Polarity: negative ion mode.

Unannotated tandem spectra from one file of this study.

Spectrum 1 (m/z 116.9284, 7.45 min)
99.926   162 / 100.926   10 / 116.929   1000

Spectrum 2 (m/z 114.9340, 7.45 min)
97.931   165 / 99.926   40 / 114.934   1000

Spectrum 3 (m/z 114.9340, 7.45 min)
97.931   169 / 99.926   60 / 114.934   1000

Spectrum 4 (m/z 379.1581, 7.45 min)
99.926   242 / 115.921   134 / 116.929   295 / 375.127   19 / 379.158   1000

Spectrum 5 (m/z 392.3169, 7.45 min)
114.934   49 / 115.921   694 / 116.928   1000 / 117.929   116 / 279.233   70 / 299.259   225 / 300.262   46 / 325.184   76 / 325.238   131 / 379.158   358 / 380.160   97 / 392.317   91

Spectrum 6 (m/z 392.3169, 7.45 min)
130.088   426 / 392.318   1000

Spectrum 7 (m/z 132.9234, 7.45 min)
115.921   1000 / 132.924   91

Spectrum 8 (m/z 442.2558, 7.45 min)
441.252   1000 / 442.256   226

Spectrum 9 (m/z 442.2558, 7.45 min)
96.960   80 / 442.255   1000

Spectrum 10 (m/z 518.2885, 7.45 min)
518.289   1000

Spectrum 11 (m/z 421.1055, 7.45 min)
385.129   1000

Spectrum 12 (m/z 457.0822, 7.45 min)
383.132   111 / 385.129   102 / 419.109   778 / 420.112   152 / 421.106   1000 / 422.109   196 / 423.103   495 / 424.106   91 / 425.099   99 / 455.085   450 / 457.082   748

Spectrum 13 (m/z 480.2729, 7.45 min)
480.273   1000

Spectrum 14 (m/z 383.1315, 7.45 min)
383.232   1000 / 383.312   569

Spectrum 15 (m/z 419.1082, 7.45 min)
383.132   1000

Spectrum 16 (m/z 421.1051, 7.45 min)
385.129   1000

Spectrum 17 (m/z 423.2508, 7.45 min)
423.251   1000

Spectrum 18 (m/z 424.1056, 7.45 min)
419.108   791 / 420.112   153 / 421.105   1000 / 422.109   190 / 424.106   97

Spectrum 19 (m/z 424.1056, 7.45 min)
424.255   1000

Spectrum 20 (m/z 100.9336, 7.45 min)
99.926   1000 / 100.926   339 / 100.934   86 / 100.967   38

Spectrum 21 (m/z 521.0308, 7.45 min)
519.034   827 / 521.031   1000

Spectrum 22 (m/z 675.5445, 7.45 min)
675.545   1000

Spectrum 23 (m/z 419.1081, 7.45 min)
419.326   1000

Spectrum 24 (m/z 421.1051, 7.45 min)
279.235   1000

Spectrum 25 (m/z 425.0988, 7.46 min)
419.108   768 / 420.112   143 / 421.105   1000 / 422.109   190 / 423.102   454 / 425.099   99

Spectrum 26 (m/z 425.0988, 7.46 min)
425.267   1000

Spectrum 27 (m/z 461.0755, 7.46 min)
401.307   1000 / 423.103   723 / 425.101   507

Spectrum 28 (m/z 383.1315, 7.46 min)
383.132   1000

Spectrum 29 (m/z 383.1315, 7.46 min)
383.315   1000

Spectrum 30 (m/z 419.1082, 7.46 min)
347.155   207 / 383.132   1000 / 419.106   286
